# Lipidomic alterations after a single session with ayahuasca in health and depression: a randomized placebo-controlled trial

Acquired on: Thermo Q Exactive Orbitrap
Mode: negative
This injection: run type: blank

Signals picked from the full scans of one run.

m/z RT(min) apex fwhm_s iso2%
336.8938 3.14 1.3e5 90 -
349.2790 3.14 9.7e4 10 -
117.0558 3.14 8.6e4 52 -
376.9439 3.14 8.1e4 22 -
364.9282 3.16 1.2e5 62 -
364.1618 3.16 1.0e5 4 -
255.1238 3.16 6.7e4 43 -
406.9362 3.17 9.4e4 108 -
442.8666 3.18 1.7e5 77 -
1029.6118 3.18 1.5e5 7 -
216.9863 3.18 1.0e5 31 -
381.0327 3.19 6.8e4 13 -
146.9721 3.21 1.2e5 25 -
280.2365 3.21 7.2e4 49 -
147.0133 3.23 6.7e4 36 -
472.9169 3.24 9.2e4 51 -
353.9294 3.24 7.1e4 29 -
408.8697 3.26 1.6e5 43 -
141.0115 3.27 2.6e5 26 -
382.0125 3.27 1.3e5 28 -
146.9598 3.27 1.2e5 12 -
125.9001 3.27 1.2e5 8 -
284.9906 3.28 3.9e5 281 -
276.9314 3.28 1.2e5 32 -
174.9924 3.29 2.6e5 39 -
390.9139 3.29 2.3e5 49 -
140.9734 3.29 1.2e5 8 -
219.9991 3.29 1.1e5 47 -
235.9210 3.29 8.5e4 79 -
519.2797 3.29 8.1e4 39 -
396.9822 3.30 1.4e5 28 -
212.9285 3.30 8.9e4 24 -
550.8400 3.30 8.0e4 65 -
470.2870 3.30 7.9e4 4 -
510.9181 3.30 7.0e4 4 -
330.9471 3.32 1.4e5 29 -
442.9797 3.32 1.4e5 43 -
270.8986 3.33 1.4e5 122 -
330.8927 3.34 2.5e5 45 -
366.9934 3.34 1.8e5 36 -
216.9162 3.34 1.4e5 19 -
217.0171 3.35 1.9e5 44 -
301.0107 3.35 1.3e5 18 -
343.1760 3.35 8.2e4 20 -
217.0118 3.37 3.7e5 46 -
217.0882 3.37 2.3e5 28 -
538.9983 3.37 1.9e5 40 -
220.0108 3.37 7.7e4 17 -
251.1482 3.37 7.0e4 4 -
428.9150 3.38 1.4e5 24 -
216.9943 3.39 4.0e5 45 -
469.8855 3.39 2.7e5 109 -
365.0316 3.39 2.6e5 20 -
216.9889 3.39 2.0e5 19 -
217.0203 3.39 1.1e5 36 -
184.0102 3.39 9.9e4 5 -
206.9804 3.39 9.7e4 18 -
188.9719 3.39 7.9e4 54 -
431.2286 3.39 6.9e4 11 -
116.0798 3.39 6.9e4 15 -
441.0178 3.40 4.1e5 17 -
256.9459 3.40 4.0e5 22 -
373.8976 3.40 3.4e5 100 -
318.9950 3.40 2.9e5 16 -
532.9814 3.40 2.5e5 21 -
517.0038 3.40 2.4e5 12 -
216.9189 3.40 2.1e5 14 -
344.0385 3.40 1.6e5 10 -
392.8927 3.40 1.3e5 17 -
547.8628 3.40 1.0e5 67 -
217.0913 3.40 1.0e5 3 -
211.9313 3.40 9.9e4 67 -
194.9817 3.40 8.7e4 23 -
599.0067 3.40 8.2e4 15 -
149.0607 3.40 6.9e4 12 -
818.5839 3.40 6.8e4 7 -
255.9487 3.41 4.0e5 23 -
343.0371 3.41 3.7e5 13 -
394.9813 3.41 3.5e5 15 -
379.0038 3.41 3.3e5 12 -
176.9810 3.41 2.5e5 15 -
209.9342 3.41 2.4e5 185 -
348.8756 3.41 2.3e5 146 -
125.9001 3.41 1.6e5 15 -
424.8562 3.41 1.5e5 76 -
302.9991 3.41 1.5e5 29 -
221.9994 3.41 1.5e5 17 -
222.9764 3.41 1.4e5 20 -
345.0344 3.41 1.1e5 12 -
501.0263 3.41 8.0e4 13 -
279.0392 3.41 7.7e4 17 -
221.8001 3.41 7.5e4 14 -
418.9546 3.41 7.4e4 26 -
157.0355 3.43 1.8e5 18 -
336.9517 3.43 1.7e5 18 -
478.9838 3.43 8.5e4 15 -
172.1062 3.43 7.2e4 9 -
314.9157 3.44 3.6e5 15 -
476.9847 3.44 2.7e5 17 -
400.9983 3.44 2.4e5 32 -
412.8951 3.44 1.8e5 30 -
269.0131 3.44 1.7e5 26 -
614.9844 3.44 1.7e5 22 -
434.9321 3.44 1.6e5 29 -
442.0200 3.44 1.2e5 20 -
217.0232 3.44 8.9e4 4 -
225.1134 3.44 8.1e4 34 -
344.9990 3.45 2.5e5 18 -
194.9557 3.45 2.3e5 29 -
264.9461 3.45 2.1e5 28 -
203.9908 3.45 1.9e5 46 -
203.9827 3.45 1.4e5 29 -
378.9851 3.45 1.4e5 30 -
290.9060 3.45 1.2e5 88 -
194.9281 3.45 1.1e5 27 -
425.0403 3.45 9.2e4 12 -
412.9374 3.45 8.3e4 16 -
189.0073 3.46 1.6e5 19 -
201.0157 3.46 1.6e5 19 -
201.0353 3.46 1.5e5 12 -
274.9621 3.46 9.6e4 23 -
309.0319 3.46 8.6e4 18 -
169.0170 3.46 8.0e4 7 -
334.8967 3.48 3.6e5 129 -
216.9154 3.48 1.3e5 3 -
523.0210 3.48 1.2e5 18 -
271.9256 3.48 8.9e4 34 -
477.9862 3.48 7.4e4 17 -
224.9928 3.49 1.7e5 31 -
159.0149 3.49 1.4e5 20 -
412.9502 3.49 1.2e5 25 -
329.1606 3.49 8.7e4 153 -
316.9126 3.49 8.7e4 23 -
155.1079 3.49 8.2e4 5 -
188.0052 3.49 7.7e4 15 -
178.9783 3.50 9.8e4 19 -
201.1013 3.50 7.8e4 17 -
238.9957 3.50 7.4e4 33 -
280.2363 3.50 7.1e4 26 -
122.0248 3.50 7.0e4 37 -
301.1294 3.50 7.0e4 22 -
360.9767 3.51 3.2e5 31 -
401.9997 3.51 7.8e4 15 -
189.9795 3.51 7.1e4 24 -
468.8368 3.52 8.4e4 49 -
315.9163 3.52 8.2e4 7 -
149.0094 3.52 6.8e4 7 -
361.2596 3.54 1.5e5 7 -
125.9000 3.54 1.4e5 18 -
568.9481 3.54 8.2e4 24 -
552.9704 3.54 7.8e4 11 -
257.9456 3.54 6.9e4 7 -
333.1556 3.54 6.7e4 8 -
188.0106 3.55 1.3e5 16 -
393.9042 3.56 1.9e5 41 -
395.9826 3.56 7.8e4 19 -
216.9885 3.57 1.5e5 4 -
256.9194 3.57 1.5e5 96 -
285.2072 3.57 8.5e4 19 -
113.0609 3.57 8.5e4 59 -
201.0353 3.58 1.1e5 10 -
157.9942 3.58 6.7e4 9 -
366.8860 3.61 3.4e5 124 -
490.8733 3.61 1.2e5 38 -
206.9805 3.61 8.9e4 24 -
183.0045 3.61 7.2e4 6 -
357.1919 3.61 7.1e4 23 -
268.9015 3.62 3.1e5 177 -
365.8886 3.62 2.0e5 84 -
211.9314 3.62 1.0e5 43 -
510.9180 3.62 6.7e4 5 -
451.8753 3.65 1.4e5 94 -
213.1136 3.65 9.2e4 12 -
146.9185 3.65 6.7e4 85 -
303.1816 3.66 1.6e5 7 -
216.9888 3.66 1.5e5 19 -
146.9717 3.66 1.1e5 15 -
347.8782 3.67 1.4e5 39 -
223.7983 3.67 1.3e5 35 -
540.3211 3.67 1.3e5 4 -
363.2028 3.67 9.5e4 12 -
229.0447 3.67 8.9e4 114 -
289.9086 3.68 1.6e5 99 -
412.8740 3.71 1.4e5 106 -
282.2523 3.71 7.7e4 10 -
444.2625 3.71 7.2e4 13 -
470.2615 3.71 7.1e4 15 -
258.9163 3.71 6.8e4 28 -
236.9532 3.72 1.5e5 112 -
334.9926 3.72 7.6e4 13 -
279.9180 3.73 3.1e5 4 -
146.9594 3.73 1.1e5 8 -
225.1495 3.73 7.0e4 26 -
287.9115 3.74 3.6e5 197 -
543.2976 3.76 2.4e5 6 -
295.9203 3.76 2.2e5 139 -
385.9705 3.76 1.7e5 65 -
318.0368 3.77 8.8e4 26 -
131.0350 3.77 6.9e4 6 -
123.0564 3.78 8.4e4 29 -
367.8857 3.78 8.2e4 26 -
217.0875 3.79 1.4e5 18 -
544.3002 3.79 1.1e5 5 -
257.1030 3.79 8.0e4 27 -
141.0114 3.80 2.5e5 35 -
396.1460 3.80 7.0e4 8 -
125.9002 3.82 1.4e5 28 -
337.2153 3.82 9.3e4 4 -
452.8735 3.82 7.5e4 48 -
212.9285 3.84 6.7e4 18 -
330.9019 3.85 6.7e4 4 -
414.8726 3.88 8.3e4 73 -
129.0194 3.88 7.7e4 29 -
212.8348 3.88 6.8e4 13 -
371.1708 3.88 6.8e4 6 -
290.1692 3.92 6.7e4 7 -
140.9735 3.93 1.0e5 12 -
216.9890 3.94 1.1e5 20 -
171.0664 3.94 8.1e4 44 -
357.1921 3.94 7.8e4 4 -
221.8003 3.94 7.5e4 29 -
141.0122 3.95 2.1e5 5 -
190.8946 3.95 1.3e5 75 -
229.1443 3.95 8.8e4 67 -
319.0338 3.96 6.8e4 27 -
457.9981 3.96 6.7e4 10 -
327.1808 3.98 7.8e4 16 -
257.1031 3.98 7.7e4 8 -
351.2208 3.99 3.0e5 8 -
221.9994 4.00 8.1e4 13 -
337.2361 4.01 2.5e5 9 -
188.0353 4.01 1.6e5 95 -
413.2215 4.01 1.2e5 8 -
173.1043 4.01 9.0e4 42 -
534.8201 4.01 7.0e4 12 -
235.9210 4.01 6.8e4 20 -
147.0133 4.01 6.7e4 40 -
316.9251 4.03 1.0e5 52 -
352.2239 4.03 8.0e4 8 -
301.0776 4.03 7.9e4 18 -
426.8528 4.03 6.7e4 10 -
169.1234 4.04 8.8e4 12 -
149.0095 4.04 7.8e4 10 -
114.9363 4.04 7.1e4 30 -
283.1915 4.04 6.8e4 11 -
279.9180 4.05 2.6e5 5 -
433.9552 4.05 1.4e5 83 -
146.9598 4.05 1.3e5 14 -
512.8384 4.05 1.1e5 32 -
367.8857 4.05 8.2e4 26 -
122.0249 4.05 7.7e4 26 -
286.9509 4.06 9.5e4 111 -
167.0713 4.06 6.8e4 10 -
140.9723 4.07 1.2e5 39 -
141.0115 4.09 2.4e5 16 -
274.8795 4.09 7.5e4 44 -
112.0016 4.12 8.3e4 48 -
141.0122 4.14 2.0e5 4 -
141.0114 4.15 2.4e5 16 -
215.1652 4.15 7.5e4 23 -
303.1450 4.15 6.9e4 21 -
165.0408 4.16 8.5e4 57 -
381.0326 4.16 8.0e4 4 -
141.0628 4.17 1.1e5 10 -
294.9426 4.17 7.1e4 13 -
251.1482 4.17 6.9e4 6 -
431.2285 4.18 8.0e4 13 -
379.0034 4.21 7.0e4 4 -
146.9730 4.22 1.0e5 4 -
117.0558 4.22 7.2e4 113 -
125.9000 4.25 1.3e5 14 -
249.1497 4.25 7.7e4 22 -
300.2625 4.26 6.7e4 14 -
534.8198 4.27 7.7e4 7 -
259.1189 4.27 7.7e4 13 -
111.0200 4.27 7.5e4 32 -
343.1759 4.27 7.4e4 10 -
270.2523 4.27 7.1e4 16 -
194.9281 4.27 7.1e4 11 -
494.8281 4.30 7.7e4 35 -
471.2815 4.31 1.0e5 10 -
219.9992 4.31 8.0e4 38 -
255.1239 4.31 7.3e4 24 -
116.0798 4.31 7.0e4 27 -
452.0724 4.32 8.5e4 28 -
353.0137 4.33 3.1e5 17 -
355.0107 4.33 1.4e5 13 -
520.2812 4.33 8.4e4 11 -
345.1555 4.33 6.7e4 27 -
380.0327 4.34 4.4e5 10 18
279.9178 4.34 1.8e5 7 -
130.9922 4.34 1.7e5 22 -
125.9001 4.34 1.3e5 11 -
221.8003 4.34 9.3e4 14 -
112.0016 4.34 7.3e4 10 -
303.1451 4.34 7.1e4 8 -
307.9932 4.36 3.2e5 60 -
519.2793 4.37 2.5e5 13 -
157.9941 4.37 9.0e4 45 -
541.3233 4.37 7.8e4 4 -
221.9994 4.37 7.1e4 13 -
430.9909 4.37 6.7e4 10 -
216.9159 4.38 9.9e4 10 -
550.8396 4.38 7.0e4 10 -
141.0115 4.39 2.5e5 19 -
217.0865 4.39 1.0e5 17 -
331.1764 4.39 7.7e4 29 -
229.1080 4.39 7.4e4 37 -
358.9514 4.41 9.7e4 13 -
301.1657 4.41 9.1e4 16 -
253.1444 4.41 7.1e4 8 -
389.1819 4.42 7.7e4 22 -
279.9181 4.43 2.1e5 10 -
146.9598 4.43 1.2e5 8 -
435.8612 4.43 1.2e5 9 -
376.8914 4.43 9.1e4 38 -
428.9151 4.44 7.5e4 4 -
534.8206 4.44 6.8e4 18 -
282.2522 4.46 1.3e5 12 -
332.8839 4.46 1.0e5 82 -
572.8049 4.48 1.0e5 7 -
375.1661 4.48 7.7e4 63 -
274.9620 4.49 7.5e4 4 -
217.0893 4.52 1.2e5 27 -
243.1602 4.52 7.8e4 82 -
141.0623 4.53 1.2e5 8 -
415.2338 4.54 8.1e4 10 -
111.0201 4.54 7.9e4 19 -
123.0565 4.57 8.6e4 55 -
227.0925 4.59 7.1e4 11 -
248.0800 4.60 1.0e5 32 -
257.1031 4.62 7.6e4 69 -
301.0777 4.62 7.2e4 47 -
140.9737 4.63 1.0e5 12 -
216.9200 4.63 1.0e5 6 -
169.0170 4.63 8.1e4 79 -
361.1870 4.64 8.3e4 67 -
171.0664 4.64 8.2e4 51 -
285.2074 4.64 7.4e4 30 -
167.0715 4.65 7.6e4 10 -
230.0281 4.67 7.7e4 30 -
301.1656 4.67 7.4e4 15 -
316.9250 4.67 7.1e4 30 -
209.0673 4.67 6.8e4 9 -
375.2752 4.68 3.0e5 6 -
389.0767 4.68 1.3e5 9 -
1103.7664 4.68 8.8e4 7 -
378.0583 4.68 8.4e4 10 -
319.0339 4.68 8.3e4 19 -
243.1965 4.68 7.1e4 4 -
377.0039 4.68 7.1e4 9 -
564.3441 4.69 1.6e5 6 -
194.9400 4.69 6.7e4 36 -
256.9581 4.70 7.5e4 51 -
300.2627 4.71 8.4e4 27 -
279.9179 4.73 3.2e5 5 -
183.0048 4.73 8.7e4 91 -
246.9945 4.73 7.9e4 4 -
178.0955 4.74 9.9e4 64 -
219.9991 4.74 7.7e4 7 -
192.1394 4.74 6.9e4 12 -
147.9630 4.75 1.6e5 26 -
141.0262 4.75 7.7e4 32 -
217.0204 4.75 6.8e4 21 -
216.9889 4.76 1.2e5 41 -
125.0432 4.76 8.3e4 127 -
418.9130 4.76 7.9e4 90 -
116.0799 4.78 6.8e4 7 -
371.1708 4.80 6.8e4 23 -
259.1553 4.81 8.4e4 65 -
241.1446 4.81 8.1e4 67 -
415.2336 4.81 7.0e4 13 -
141.0113 4.84 2.8e5 28 -
331.1763 4.84 7.1e4 24 -
186.1136 4.85 8.0e4 89 -
483.2629 4.85 6.9e4 27 -
412.8737 4.87 8.9e4 13 -
165.0409 4.87 7.8e4 44 -
259.1189 4.87 7.8e4 36 -
352.9485 4.87 7.0e4 14 -
818.5842 4.89 1.1e5 55 -
657.3831 4.89 1.1e5 5 -
241.1809 4.89 1.0e5 56 -
161.0455 4.90 9.3e4 50 -
253.1445 4.90 8.3e4 43 -
274.9623 4.90 6.8e4 25 -
140.9736 4.91 1.1e5 10 -
116.0799 4.91 7.6e4 6 -
361.0121 4.92 8.3e4 24 -
403.1974 4.92 6.7e4 10 -
147.9702 4.92 6.7e4 10 -
146.9721 4.94 1.4e5 14 -
866.5909 4.94 9.3e4 17 -
112.0016 4.94 7.7e4 59 -
406.9362 4.94 6.9e4 30 -
197.9632 4.95 1.8e5 45 -
141.0613 4.95 1.4e5 30 -
111.0200 4.96 7.0e4 29 -
131.0615 4.97 9.2e4 123 -
218.9633 4.97 7.3e4 32 -
